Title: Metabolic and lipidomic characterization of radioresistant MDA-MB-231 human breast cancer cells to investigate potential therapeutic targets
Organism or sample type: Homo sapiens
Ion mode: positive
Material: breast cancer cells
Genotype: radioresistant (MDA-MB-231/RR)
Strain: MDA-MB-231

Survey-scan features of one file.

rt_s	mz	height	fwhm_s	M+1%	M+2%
26	614.7	2.2e4	3	-	-
26	797.6	2.0e4	2	-	-
26	804.9	4.4e4	16	-	-
26	785.5	4.1e4	3	-	-
26	790.5	2.9e4	10	-	-
26	1039.2	2.1e4	8	-	-
26	671.4	2.1e4	4	-	-
26	1035.9	3.6e4	1	-	-
26	759.8	3.5e4	3	-	-
26	810.4	2.6e4	9	-	-
26	1041.8	2.2e4	2	-	-
26	814.2	2.0e4	3	-	-
26	775.1	3.4e4	5	-	-
26	774.9	3.0e4	9	-	-
26	1035.4	2.9e4	9	-	-
26	623.7	2.7e4	8	-	-
26	580.7	2.4e4	6	-	-
26	984.6	2.3e4	8	-	-
26	703.6	3.3e4	3	-	-
26	808.6	2.7e4	13	-	-
26	796.6	2.3e4	1	-	-
26	575.7	2.3e4	6	-	-
26	823.2	2.2e4	1	-	-
27	896.4	3.3e4	3	-	-
27	985.3	3.2e4	8	-	-
27	508.8	3.2e4	3	-	-
27	733.5	2.8e4	10	-	-
27	833.2	2.7e4	3	-	-
27	895.9	2.6e4	2	-	-
27	579.3	3.5e4	5	-	-
27	746.6	2.9e4	2	-	-
27	480.6	2.3e4	2	-	-
27	566.8	2.1e4	4	-	-
27	1021.1	2.1e4	1	-	-
27	836.4	2.0e4	7	-	-
27	578.3	4.3e4	3	-	-
27	608.0	3.6e4	7	-	-
27	830.3	2.4e4	4	-	-
27	594.2	4.3e4	3	-	-
27	985.7	3.2e4	1	-	-
27	744.4	2.1e4	3	-	-
27	897.3	2.1e4	3	-	-
27	707.5	2.1e4	1	-	-
27	585.7	2.1e4	1	-	-
27	774.3	2.8e4	4	-	-
27	686.1	2.1e4	1	-	-
27	758.8	4.3e4	15	-	-
27	789.4	4.1e4	3	-	-
27	782.6	4.0e4	6	70	-
27	822.9	2.7e4	1	-	-
27	1168.4	2.3e4	4	70	-
27	687.1	2.2e4	4	-	-
27	1041.4	2.1e4	6	-	-
27	842.7	2.1e4	3	-	-
27	983.5	2.0e4	2	-	-
27	625.2	3.1e4	8	-	-
27	564.2	3.1e4	5	-	-
27	626.3	2.6e4	7	-	-
27	806.3	2.4e4	7	-	-
27	684.1	3.0e4	6	-	-
27	811.6	2.8e4	12	-	-
27	608.0	2.8e4	4	-	-
27	772.5	2.6e4	6	-	-
27	1034.9	2.4e4	2	-	-
27	811.1	2.2e4	2	-	-
28	577.2	3.4e4	16	-	-
28	622.8	2.6e4	10	-	-
28	596.9	2.4e4	3	-	-
28	640.5	2.3e4	4	-	-
28	792.4	2.2e4	4	-	-
28	532.2	4.3e4	8	-	-
28	818.2	4.2e4	3	-	-
28	832.8	3.0e4	6	-	-
28	773.2	2.5e4	10	-	-
28	757.8	2.4e4	2	-	-
28	537.3	2.4e4	5	-	-
28	746.2	2.1e4	2	-	-
28	485.0	2.1e4	10	-	-
28	768.4	3.5e4	4	-	-
28	895.3	3.4e4	11	-	-
28	627.6	2.6e4	5	49	-
28	1037.0	2.1e4	2	-	-
28	758.3	4.1e4	6	-	-
28	609.2	3.7e4	2	-	-
28	1155.8	2.6e4	1	-	-
28	624.5	2.5e4	3	-	-
28	680.1	2.0e4	4	-	-
28	611.5	3.2e4	2	-	-
28	595.6	2.9e4	4	-	-
28	643.0	2.1e4	7	-	-
28	931.7	2.1e4	2	-	-
28	576.5	3.7e4	8	-	-
28	1035.3	2.8e4	17	-	-
28	533.2	2.1e4	2	-	-
28	826.0	2.8e4	10	63	-
28	744.3	2.3e4	6	-	-
28	924.6	2.0e4	1	-	-
28	795.4	2.9e4	1	-	-
28	1037.0	2.6e4	4	55	-
28	795.5	2.3e4	14	-	-
28	836.6	2.3e4	7	-	-
28	630.9	2.0e4	7	-	-
29	1044.3	3.2e4	2	45	-
29	778.4	2.4e4	4	-	-
29	945.1	2.3e4	2	-	-
29	598.4	2.2e4	3	-	-
29	504.6	2.2e4	3	-	-
29	1072.3	2.0e4	2	-	-
29	960.1	3.0e4	1	-	-
29	794.5	2.6e4	4	-	-
29	775.2	2.6e4	1	-	-
29	537.1	2.5e4	3	-	-
29	812.2	2.3e4	5	-	-
29	730.6	2.3e4	7	-	-
29	676.4	2.1e4	1	-	-
29	895.9	3.7e4	6	-	-
29	580.0	2.9e4	6	-	-
29	718.5	2.4e4	10	-	-
29	763.1	2.1e4	8	-	-
29	752.5	2.1e4	2	-	-
29	638.7	2.1e4	2	-	-
29	1009.6	4.2e4	6	-	-
29	816.7	3.2e4	2	-	-
29	815.4	2.7e4	2	-	-
29	616.0	2.3e4	1	-	-
29	785.3	4.1e4	9	-	-
29	1168.3	2.8e4	7	-	-
29	591.5	2.2e4	1	-	-
29	642.3	2.1e4	7	-	-
29	829.6	2.0e4	2	-	-
29	508.6	3.6e4	3	-	-
29	626.9	2.9e4	11	-	-
29	522.6	2.6e4	7	-	-
29	830.9	2.1e4	9	-	-
29	1036.1	3.1e4	13	-	-
29	798.7	3.0e4	1	-	-
29	985.3	2.9e4	9	-	-
29	824.8	2.7e4	9	-	-
29	580.3	2.4e4	2	-	-
29	565.2	2.3e4	8	-	-
29	776.1	2.2e4	3	-	-
29	795.0	2.2e4	2	-	-
29	624.9	3.2e4	11	-	-
29	564.4	2.7e4	1	-	-
29	833.5	2.7e4	4	-	-
29	1043.0	2.3e4	2	67	-
29	840.9	2.2e4	3	-	-
30	611.9	3.1e4	9	-	-
30	768.4	3.0e4	5	-	-
30	721.5	2.6e4	6	-	-
30	686.5	2.3e4	7	-	-
30	812.8	2.1e4	7	72	-
30	578.1	4.4e4	7	-	-
30	790.4	2.7e4	5	-	-
30	720.7	2.6e4	2	-	-
30	834.3	2.6e4	3	-	-
30	796.2	2.5e4	5	-	-
30	813.7	2.0e4	7	-	-
30	609.9	4.0e4	9	-	-
30	594.0	3.1e4	3	-	-
30	612.9	3.0e4	9	-	-
30	833.2	2.8e4	4	-	-
30	590.9	2.5e4	7	-	-
30	625.8	2.4e4	18	-	-
30	640.1	2.1e4	6	-	-
30	784.6	3.9e4	4	-	-
30	816.3	3.6e4	8	-	-
30	685.0	3.0e4	2	-	-
30	564.4	2.5e4	7	-	-
30	677.1	2.3e4	7	-	-
30	894.8	2.2e4	2	-	-
30	485.0	2.2e4	5	-	-
30	772.9	2.1e4	2	-	-
30	606.9	2.9e4	8	-	-
30	607.4	2.3e4	8	-	-
30	773.9	2.0e4	3	-	-
30	610.0	4.3e4	16	-	-
30	626.8	3.4e4	15	-	-
30	730.4	2.1e4	4	-	-
30	835.8	2.0e4	3	-	-
30	747.4	2.0e4	10	-	-
30	522.7	3.0e4	1	-	-
30	627.1	2.9e4	8	53	-
30	796.4	2.4e4	25	-	-
30	1043.5	2.4e4	4	-	-
30	706.4	2.3e4	3	57	-
30	531.7	2.0e4	2	-	-
30	577.0	3.0e4	1	-	-
30	641.2	2.9e4	20	-	-
30	677.3	2.2e4	3	-	-
30	685.5	2.1e4	4	-	-
30	817.0	4.1e4	12	-	-
30	814.8	3.6e4	7	-	-
30	576.1	3.3e4	5	-	-
30	815.7	3.1e4	8	-	-
30	782.7	3.0e4	4	-	-
30	504.5	2.1e4	3	-	-
31	758.7	4.4e4	2	-	-
31	704.0	2.0e4	3	-	-
31	594.0	3.7e4	5	-	-
31	585.1	3.4e4	4	-	-
31	746.5	3.3e4	5	-	-
31	986.3	3.1e4	2	-	-
31	1055.8	2.0e4	3	61	-
31	1169.3	2.0e4	5	84	-
31	593.0	4.4e4	5	-	-
31	822.1	2.3e4	6	-	-
31	772.5	2.3e4	6	-	-
31	590.6	2.2e4	5	-	-
31	806.5	2.0e4	2	-	-
31	985.0	2.9e4	2	-	-
31	718.5	2.6e4	9	-	-
31	640.5	2.5e4	23	-	-
31	834.6	2.4e4	12	-	-
31	734.9	2.2e4	4	-	-
31	794.0	2.0e4	2	-	-
31	761.9	4.1e4	1	-	-
31	563.4	2.8e4	1	-	-
31	607.0	2.6e4	5	-	-
31	835.1	2.5e4	11	-	-
31	642.6	2.5e4	4	-	-
31	605.9	2.4e4	3	-	-
31	629.3	2.3e4	2	-	-
31	795.6	2.2e4	1	-	-
31	1080.4	2.0e4	1	-	-
31	790.9	3.0e4	4	-	-
31	1008.3	2.3e4	2	-	-
31	766.3	2.2e4	0	-	-
31	793.5	2.1e4	3	-	-
31	794.4	2.1e4	4	-	-
31	770.6	2.4e4	5	-	-
31	702.5	2.0e4	5	-	-
31	784.7	4.1e4	8	-	-
31	785.3	3.8e4	4	-	-
31	508.9	2.5e4	2	-	-
31	1037.0	2.5e4	2	-	-
31	508.5	2.4e4	2	-	-
32	595.9	3.2e4	11	-	-
32	733.0	3.1e4	1	-	-
32	798.7	2.8e4	1	-	-
32	614.9	2.7e4	11	-	-
32	706.5	2.2e4	4	-	-
32	746.2	2.2e4	1	-	-
32	687.2	2.2e4	2	-	-
32	719.5	2.0e4	11	-	-
32	757.8	2.0e4	3	-	-
32	1014.6	4.0e4	1	-	-
32	762.8	2.9e4	1	-	-
32	821.3	2.8e4	2	-	-
32	784.6	4.3e4	3	-	-
32	809.3	2.6e4	13	-	-
32	831.7	2.4e4	6	-	-
32	639.4	2.4e4	2	-	-
32	835.9	2.3e4	5	-	-
32	811.1	2.2e4	4	-	-
32	762.1	3.4e4	5	-	-
32	703.1	2.1e4	3	-	-
32	480.6	2.5e4	9	-	-
32	677.3	2.4e4	4	45	-
32	776.7	2.1e4	7	-	-
32	734.5	3.2e4	5	-	-
32	782.6	3.2e4	5	-	-
32	577.5	3.0e4	2	-	-
32	585.3	2.9e4	6	-	-
32	823.1	2.6e4	2	-	-
32	814.3	2.3e4	1	-	-
32	671.0	2.0e4	1	-	-
32	825.3	2.0e4	6	-	-
32	522.1	2.6e4	5	-	-
32	579.9	2.3e4	3	-	-
32	688.0	2.1e4	8	-	-
32	586.1	2.0e4	7	-	-
32	784.9	3.8e4	3	-	-
32	985.4	3.1e4	7	-	-
32	591.9	2.7e4	5	-	-
32	824.6	2.5e4	17	-	-
32	792.3	2.3e4	2	-	-
32	685.1	2.3e4	9	-	-
32	684.2	2.3e4	2	-	-
33	895.8	3.9e4	9	-	-
33	744.5	2.8e4	2	-	-
33	616.8	2.3e4	10	63	-
33	683.9	2.1e4	7	-	-
33	1039.4	2.0e4	6	71	-
33	705.0	2.0e4	8	57	-
33	806.0	2.8e4	3	-	-
33	718.4	2.8e4	8	-	-
33	792.5	2.1e4	6	-	-
33	830.0	2.0e4	1	-	-
33	841.7	2.0e4	1	-	-
33	986.2	2.6e4	3	-	-
33	986.5	2.6e4	6	-	-
33	627.5	2.4e4	2	-	-
33	626.4	2.3e4	4	-	-
33	769.4	2.1e4	5	-	-
33	687.9	2.0e4	9	-	-
33	576.6	3.6e4	11	-	-
33	822.3	2.3e4	7	-	-
33	830.5	2.0e4	10	-	-
33	592.7	4.2e4	8	-	-
33	1014.7	2.7e4	2	-	-
33	778.3	2.2e4	6	-	-
33	608.4	3.6e4	3	-	-
33	562.7	3.6e4	3	-	-
33	563.4	3.3e4	1	-	-
33	576.8	3.2e4	3	-	-
33	827.6	3.0e4	5	-	-
33	809.5	2.6e4	15	-	-
33	721.7	2.6e4	2	-	-
33	820.8	2.6e4	2	65	-
33	625.6	2.4e4	2	-	-
33	793.2	2.4e4	2	-	-
33	720.0	3.4e4	4	-	-
33	810.5	2.7e4	4	-	-
33	537.2	2.6e4	5	-	-
33	813.4	2.6e4	5	-	-
33	623.4	2.3e4	7	-	-
33	565.3	2.0e4	3	-	-
33	613.1	2.6e4	3	-	-
33	823.9	2.5e4	8	-	-
33	836.2	2.4e4	6	-	-
33	676.5	2.2e4	1	-	-
33	812.1	2.2e4	3	-	-
34	782.5	3.0e4	2	-	-
34	748.6	2.3e4	7	-	-
34	704.2	2.1e4	6	-	-
34	594.1	3.4e4	5	-	-
34	585.0	2.7e4	4	-	-
34	808.6	2.6e4	6	-	-
34	687.5	2.5e4	7	51	-
34	720.9	2.4e4	1	-	-
34	734.6	3.0e4	3	-	-
34	835.4	2.6e4	3	-	-
34	1035.2	2.5e4	7	-	-
34	706.5	2.1e4	4	-	-
34	783.1	2.0e4	8	-	-
34	612.0	3.2e4	11	-	-
34	580.5	2.2e4	3	-	-
34	1037.8	2.1e4	6	-	-
34	508.6	3.4e4	6	-	-
34	577.8	3.2e4	8	-	-
34	564.2	2.8e4	10	-	-
34	680.1	2.2e4	7	-	-
34	598.9	2.0e4	4	62	-
34	760.0	3.5e4	1	-	-
34	776.4	2.5e4	6	-	-
34	817.5	4.4e4	2	-	-
34	791.5	2.9e4	2	-	-
34	793.3	2.3e4	5	-	-
34	783.9	2.2e4	4	-	-
34	537.2	2.1e4	8	-	-
34	831.8	2.9e4	4	-	-
34	812.8	2.2e4	11	65	-
35	684.0	3.1e4	3	-	-
35	832.6	3.0e4	7	-	-
35	576.8	4.1e4	9	-	-
35	532.1	4.0e4	3	48	-
35	799.0	3.0e4	10	-	-
35	564.7	2.2e4	7	-	-
35	1169.3	2.2e4	3	86	-
35	819.9	4.4e4	4	-	-
35	785.6	4.1e4	5	-	-
35	615.2	2.8e4	8	-	-
35	783.7	2.8e4	5	-	-
35	631.1	2.3e4	7	-	-
35	1071.2	2.2e4	4	-	-
35	807.8	2.0e4	2	-	-
35	774.8	3.4e4	12	-	-
35	626.9	3.1e4	5	-	-
35	614.9	2.5e4	5	-	-
35	822.5	2.3e4	4	-	-
35	706.5	2.3e4	6	66	-
35	613.1	3.3e4	8	41	-
35	834.6	2.8e4	4	-	-
35	747.4	2.6e4	8	-	-
35	628.8	2.6e4	1	-	-
35	768.5	2.5e4	6	-	-
35	1168.3	2.2e4	2	111	-
35	639.8	2.0e4	4	-	-
35	759.8	3.1e4	1	-	-
35	831.0	2.6e4	5	-	-
35	766.3	2.2e4	3	-	-
35	816.8	4.1e4	9	-	-
35	703.5	3.6e4	1	-	-
35	642.8	2.2e4	5	-	-
35	817.7	4.1e4	13	-	-
35	747.8	2.6e4	2	-	-
35	596.9	2.4e4	8	-	-
35	598.7	2.2e4	10	-	-
35	812.4	2.0e4	7	-	-
36	610.4	4.2e4	9	-	-
36	814.6	3.4e4	3	-	-
36	592.4	3.3e4	3	-	-
36	985.4	2.8e4	13	-	-
36	565.1	2.6e4	3	-	-
36	744.5	2.5e4	2	-	-
36	822.8	2.4e4	24	-	-
36	758.9	4.3e4	11	-	-
36	590.4	2.0e4	1	-	-
36	827.1	2.0e4	12	-	-
